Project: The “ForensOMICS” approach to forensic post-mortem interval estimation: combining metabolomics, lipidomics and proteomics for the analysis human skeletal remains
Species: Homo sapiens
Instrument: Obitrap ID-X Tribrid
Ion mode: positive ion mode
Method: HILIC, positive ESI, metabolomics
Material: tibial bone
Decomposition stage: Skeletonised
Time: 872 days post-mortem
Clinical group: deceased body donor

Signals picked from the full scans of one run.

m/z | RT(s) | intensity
325.9661 | 556 | 7.5e4
205.0675 | 556 | 6.4e4
393.9538 | 556 | 6.1e4
456.2442 | 556 | 4.4e4
282.0022 | 556 | 4.1e4
362.1790 | 558 | 4.9e4
340.1970 | 558 | 4.4e4
141.0653 | 558 | 5.2e4
187.1070 | 559 | 2.2e5
245.1487 | 561 | 8.6e4
497.2706 | 561 | 8.4e4
213.1226 | 562 | 6.6e4
513.2287 | 562 | 5.3e4
126.0545 | 563 | 2.2e5
529.2964 | 563 | 1.0e5
129.1018 | 563 | 7.8e4
111.0912 | 563 | 7.4e4
139.1225 | 563 | 7.2e4
214.1291 | 563 | 6.5e4
243.1443 | 563 | 4.0e4
329.1809 | 565 | 6.3e4
442.1924 | 565 | 1.2e5
173.4614 | 565 | 6.6e4
167.1537 | 565 | 6.2e4
169.1693 | 565 | 6.0e4
265.1262 | 565 | 4.9e4
414.2338 | 565 | 4.5e4
472.2755 | 566 | 6.3e4
373.9477 | 567 | 6.2e4
169.9852 | 568 | 3.7e5
126.0215 | 568 | 3.3e5
305.9596 | 568 | 1.8e5
286.1864 | 568 | 1.6e5
148.0034 | 568 | 8.4e4
237.9725 | 568 | 7.1e4
174.1231 | 568 | 6.4e4
539.2444 | 568 | 6.3e4
509.9212 | 568 | 5.7e4
441.9345 | 568 | 5.5e4
201.2399 | 568 | 5.1e4
245.1600 | 568 | 4.3e4
267.1422 | 568 | 4.2e4
316.9814 | 568 | 4.1e4
356.2032 | 568 | 5.2e4
400.2183 | 568 | 5.1e4
542.2913 | 568 | 4.1e4
471.2549 | 570 | 5.5e4
272.1596 | 570 | 7.6e4
246.1440 | 570 | 4.8e4
158.9635 | 571 | 1.7e5
175.1071 | 571 | 5.3e4
421.8556 | 571 | 4.4e4
553.8525 | 571 | 4.2e4
430.9127 | 572 | 1.8e5
173.4587 | 572 | 3.9e4
362.9255 | 573 | 1.5e5
498.8999 | 573 | 1.2e5
216.9219 | 573 | 9.2e4
566.8866 | 573 | 8.8e4
294.9379 | 573 | 8.1e4
336.1632 | 573 | 6.4e4
481.2607 | 573 | 5.4e4
420.8842 | 573 | 4.4e4
258.1303 | 573 | 1.2e5
173.4614 | 573 | 7.8e4
424.8961 | 573 | 5.3e4
124.0865 | 573 | 4.7e4
165.0628 | 573 | 4.2e4
687.4301 | 575 | 4.8e4
127.0497 | 576 | 5.0e4
265.1262 | 577 | 8.0e4
126.0545 | 578 | 2.9e5
173.4592 | 578 | 6.0e4
356.9086 | 578 | 5.2e4
412.2184 | 580 | 4.3e4
651.3079 | 581 | 4.9e4
302.1701 | 581 | 4.6e4
399.2228 | 581 | 3.9e4
378.1743 | 582 | 4.3e4
356.1920 | 582 | 6.9e4
330.1872 | 582 | 4.9e4
259.1504 | 584 | 1.2e5
353.8682 | 584 | 5.8e4
522.9992 | 584 | 5.1e4
118.0858 | 584 | 3.1e5
122.0807 | 585 | 8.6e4
396.2234 | 586 | 4.1e4
132.0762 | 588 | 2.6e5
860.6641 | 588 | 4.3e4
244.1283 | 589 | 2.6e5
210.0842 | 589 | 4.6e4
307.1366 | 589 | 7.6e4
188.1022 | 589 | 7.1e4
285.1547 | 590 | 9.0e4
341.1811 | 591 | 2.5e5
601.9392 | 591 | 6.9e4
126.0544 | 592 | 3.2e5
637.4662 | 592 | 2.4e5
659.4793 | 592 | 2.2e5
681.4918 | 592 | 2.1e5
769.5443 | 592 | 1.4e5
836.0844 | 592 | 7.0e4
315.1652 | 592 | 6.6e4
173.4618 | 592 | 6.5e4
816.6380 | 592 | 6.1e4
797.4951 | 592 | 5.7e4
401.2610 | 592 | 5.6e4
493.6490 | 592 | 4.8e4
879.6093 | 592 | 4.6e4
814.5737 | 592 | 4.3e4
508.3240 | 592 | 4.3e4
583.0736 | 592 | 4.1e4
849.4420 | 592 | 3.9e4
118.0857 | 593 | 2.9e5
623.9522 | 593 | 8.1e4
173.4592 | 593 | 7.1e4
174.4588 | 596 | 9.2e4
469.2393 | 596 | 6.1e4
256.1506 | 596 | 4.0e4
927.4571 | 598 | 4.8e4
126.0545 | 599 | 3.4e5
168.0737 | 599 | 1.0e5
398.2026 | 599 | 9.0e4
173.4618 | 599 | 5.7e4
392.1900 | 599 | 5.1e4
307.1366 | 599 | 4.5e4
285.1547 | 599 | 4.3e4
324.9457 | 599 | 8.4e4
189.1227 | 599 | 6.1e4
359.1917 | 599 | 5.8e4
393.1853 | 599 | 5.2e4
244.1395 | 599 | 3.9e4
378.1744 | 600 | 3.9e4
367.9885 | 600 | 3.9e4
118.0857 | 600 | 2.7e5
253.1263 | 600 | 1.1e5
315.1764 | 600 | 9.4e4
324.1632 | 600 | 6.1e4
475.2263 | 600 | 4.7e4
372.1873 | 601 | 1.3e5
531.2523 | 601 | 6.3e4
357.1761 | 601 | 6.3e4
173.4598 | 601 | 5.8e4
281.1211 | 601 | 4.9e4
564.2734 | 601 | 4.5e4
382.2080 | 601 | 4.3e4
129.0654 | 601 | 3.9e4
435.1954 | 603 | 4.3e4
145.1330 | 603 | 4.8e4
301.1497 | 604 | 1.3e5
173.4617 | 605 | 5.6e4
118.0858 | 605 | 2.7e5
704.5085 | 605 | 6.3e4
870.4363 | 605 | 6.0e4
830.4050 | 607 | 7.4e4
132.0650 | 607 | 6.5e4
130.1586 | 610 | 3.9e5
432.2794 | 610 | 2.5e5
615.4532 | 610 | 2.0e5
476.3055 | 610 | 2.0e5
747.5316 | 610 | 1.9e5
388.2536 | 610 | 1.9e5
125.9858 | 610 | 1.9e5
773.3838 | 610 | 1.9e5
593.4402 | 610 | 1.8e5
725.5187 | 610 | 1.7e5
520.3313 | 610 | 1.7e5
703.5054 | 610 | 1.7e5
681.9941 | 610 | 1.7e5
659.9812 | 610 | 1.6e5
564.3573 | 610 | 1.5e5
549.4144 | 610 | 1.5e5
770.0464 | 610 | 1.5e5
637.9680 | 610 | 1.4e5
571.4271 | 610 | 1.4e5
244.1283 | 610 | 1.4e5
667.4772 | 610 | 1.4e5
173.4586 | 610 | 1.3e5
645.4639 | 610 | 1.3e5
260.1708 | 610 | 1.2e5
689.4896 | 610 | 1.2e5
791.5571 | 610 | 1.1e5
601.4377 | 610 | 1.0e5
652.4096 | 610 | 1.0e5
711.5029 | 610 | 9.6e4
579.4247 | 610 | 9.5e4
505.3885 | 610 | 7.9e4
535.3987 | 610 | 7.6e4
755.5292 | 610 | 7.5e4
527.9029 | 610 | 7.4e4
733.5160 | 610 | 7.4e4
814.0725 | 610 | 7.4e4
416.2848 | 610 | 7.2e4
777.5415 | 610 | 6.7e4
696.4354 | 610 | 6.4e4
460.3109 | 610 | 6.3e4
513.3857 | 610 | 5.9e4
599.3783 | 610 | 5.6e4
948.7161 | 610 | 5.6e4
904.6897 | 610 | 5.5e4
621.3910 | 610 | 5.5e4
592.4174 | 610 | 5.4e4
266.1103 | 610 | 5.4e4
709.4428 | 610 | 5.3e4
835.5834 | 610 | 5.2e4
992.7426 | 610 | 5.1e4
548.3918 | 610 | 4.7e4
858.0978 | 610 | 4.7e4
491.3729 | 610 | 4.7e4
643.4043 | 610 | 4.4e4
563.4018 | 610 | 4.2e4
775.4820 | 610 | 4.0e4
414.1978 | 610 | 7.3e4
159.0758 | 610 | 5.8e4
526.2604 | 610 | 4.5e4
533.7163 | 610 | 4.4e4
537.6751 | 610 | 4.1e4
607.0933 | 610 | 4.0e4
821.5679 | 610 | 3.9e4
189.1340 | 613 | 1.3e5
716.3631 | 613 | 8.6e4
689.9917 | 613 | 7.5e4
731.4568 | 613 | 5.3e4
611.0521 | 613 | 5.2e4
505.8900 | 613 | 5.1e4
665.4175 | 613 | 4.9e4
646.4671 | 613 | 4.5e4
607.4279 | 613 | 4.3e4
668.4803 | 613 | 4.1e4
173.0916 | 615 | 3.9e5
229.1176 | 615 | 2.2e5
527.4012 | 615 | 1.1e5
792.0595 | 615 | 8.2e4
327.2003 | 615 | 7.4e4
116.0702 | 615 | 7.3e4
477.3091 | 615 | 6.3e4
557.9134 | 615 | 5.8e4
165.1381 | 615 | 5.7e4
538.0098 | 615 | 5.3e4
504.3369 | 615 | 5.3e4
596.7113 | 615 | 4.7e4
508.6592 | 615 | 4.5e4
217.0554 | 615 | 4.5e4
341.1249 | 615 | 3.9e4
228.1812 | 618 | 4.4e4
286.1389 | 619 | 1.2e5
383.1922 | 619 | 6.6e4
463.2269 | 619 | 3.9e4
164.0289 | 620 | 1.1e5
322.1476 | 621 | 7.7e4
300.0034 | 621 | 4.7e4
494.8104 | 621 | 5.0e4
191.4658 | 623 | 4.6e4
173.4595 | 624 | 4.1e4
145.1694 | 624 | 5.0e5
125.9858 | 624 | 1.8e5
645.9655 | 624 | 7.6e4
813.5706 | 624 | 7.1e4
563.0673 | 624 | 6.8e4
173.4613 | 624 | 5.6e4
799.5553 | 624 | 5.2e4
857.5957 | 624 | 4.8e4
712.5063 | 624 | 4.0e4
285.1548 | 626 | 6.0e4
511.2495 | 626 | 5.5e4
577.7423 | 626 | 4.8e4
156.1490 | 627 | 1.0e5
189.0863 | 629 | 6.5e4
246.1552 | 630 | 1.2e5
173.4602 | 630 | 4.3e4
118.0858 | 631 | 3.4e5
125.9858 | 631 | 2.1e5
623.4505 | 631 | 9.6e4
608.3834 | 631 | 9.2e4
328.2320 | 631 | 9.0e4
284.2058 | 631 | 8.3e4
372.2588 | 631 | 7.7e4
356.1920 | 631 | 5.2e4
535.9004 | 631 | 5.1e4
772.6118 | 631 | 5.0e4
483.3756 | 631 | 4.9e4
523.3341 | 631 | 4.2e4
800.0567 | 631 | 4.0e4
607.0930 | 631 | 3.9e4
365.1051 | 634 | 6.4e4
501.2445 | 635 | 1.9e5
125.9858 | 640 | 2.0e5
258.1093 | 640 | 1.7e5
173.4622 | 640 | 4.6e4
203.1020 | 640 | 4.4e4
191.0397 | 642 | 7.6e4
130.0494 | 642 | 8.8e4
147.0759 | 642 | 6.4e4
166.0527 | 643 | 1.1e5
198.1231 | 643 | 2.3e5
285.2025 | 643 | 7.1e4
210.0165 | 643 | 4.1e4
125.9858 | 645 | 2.1e5
173.4597 | 645 | 4.8e4
112.0865 | 647 | 6.0e4
494.8105 | 648 | 1.1e5
125.9858 | 648 | 2.2e5
379.2084 | 649 | 8.9e4
150.0133 | 649 | 5.0e4
188.1751 | 650 | 2.1e5
558.2652 | 651 | 2.0e5
202.1656 | 652 | 7.2e4
501.2445 | 652 | 4.9e4
471.7947 | 655 | 7.0e4
125.9858 | 657 | 2.1e5
176.1024 | 657 | 7.9e4
159.0759 | 658 | 1.1e5
198.0843 | 658 | 7.4e4
220.0662 | 658 | 7.0e4
131.1287 | 659 | 5.7e4
125.9858 | 659 | 2.2e5
494.8105 | 663 | 1.3e5
471.7945 | 663 | 9.4e4
470.8107 | 663 | 4.0e4
125.9858 | 665 | 2.6e5
220.1497 | 665 | 8.3e4
173.4591 | 665 | 5.3e4
125.9858 | 667 | 2.3e5
103.1226 | 668 | 4.6e4
173.4596 | 671 | 5.5e4
365.1049 | 672 | 6.9e4
259.1869 | 673 | 6.4e4
433.0918 | 673 | 5.3e4
188.1499 | 674 | 2.2e5
125.9858 | 675 | 2.6e5
215.4900 | 678 | 4.2e4
274.2731 | 678 | 4.1e4
548.3626 | 681 | 4.6e4
740.4618 | 681 | 4.4e4
220.8215 | 681 | 4.2e4
445.2874 | 681 | 4.1e4
125.9857 | 682 | 3.1e5
118.0858 | 685 | 3.5e5
173.4598 | 685 | 4.6e4
563.0670 | 685 | 4.3e4
130.1586 | 689 | 4.0e5
709.9456 | 689 | 4.3e4
303.8827 | 693 | 9.0e4
173.4600 | 694 | 4.0e4
141.9581 | 701 | 5.5e4
173.4599 | 702 | 4.3e4
202.2271 | 707 | 1.1e5
523.3341 | 707 | 4.0e4
534.0506 | 709 | 4.5e4
288.9209 | 710 | 2.0e5
118.0858 | 713 | 3.4e5
240.1797 | 713 | 6.1e4
174.1343 | 715 | 1.2e5
141.9581 | 715 | 6.5e4
471.7945 | 722 | 4.9e4
343.8743 | 722 | 4.4e4
231.1557 | 724 | 4.3e4
220.9338 | 729 | 1.3e5
152.9466 | 729 | 6.2e4
350.8916 | 729 | 4.9e4
282.9041 | 732 | 4.7e4
548.3914 | 737 | 4.2e4
141.9581 | 740 | 5.6e4
287.8599 | 746 | 6.7e4
164.9199 | 752 | 1.0e5
226.8902 | 752 | 5.4e4
284.8688 | 752 | 4.6e4
294.8773 | 752 | 4.6e4
262.8870 | 754 | 1.5e5
382.8365 | 754 | 5.7e4
376.8196 | 754 | 5.9e4
381.8734 | 755 | 1.5e5
386.8288 | 755 | 7.6e4
283.9056 | 755 | 5.9e4
501.8220 | 755 | 5.7e4
403.8551 | 755 | 4.5e4
506.7771 | 755 | 4.2e4
118.0858 | 756 | 3.2e5
366.9089 | 757 | 1.3e5
252.9762 | 757 | 1.0e5
248.0207 | 757 | 8.3e4
481.9020 | 757 | 8.0e4
367.9705 | 757 | 7.1e4
257.9315 | 757 | 6.7e4
235.9497 | 757 | 6.3e4
596.8951 | 757 | 5.5e4
363.0148 | 757 | 5.5e4
496.8668 | 757 | 5.1e4
712.9501 | 757 | 5.0e4
482.9636 | 757 | 4.9e4
597.9567 | 757 | 4.8e4
230.9943 | 757 | 4.5e4
478.0081 | 757 | 4.4e4
137.9826 | 757 | 4.3e4
707.9944 | 757 | 4.0e4
371.8643 | 757 | 9.4e4
486.8575 | 757 | 7.3e4
292.9411 | 757 | 7.2e4
269.9252 | 757 | 5.1e4
372.9259 | 757 | 4.3e4
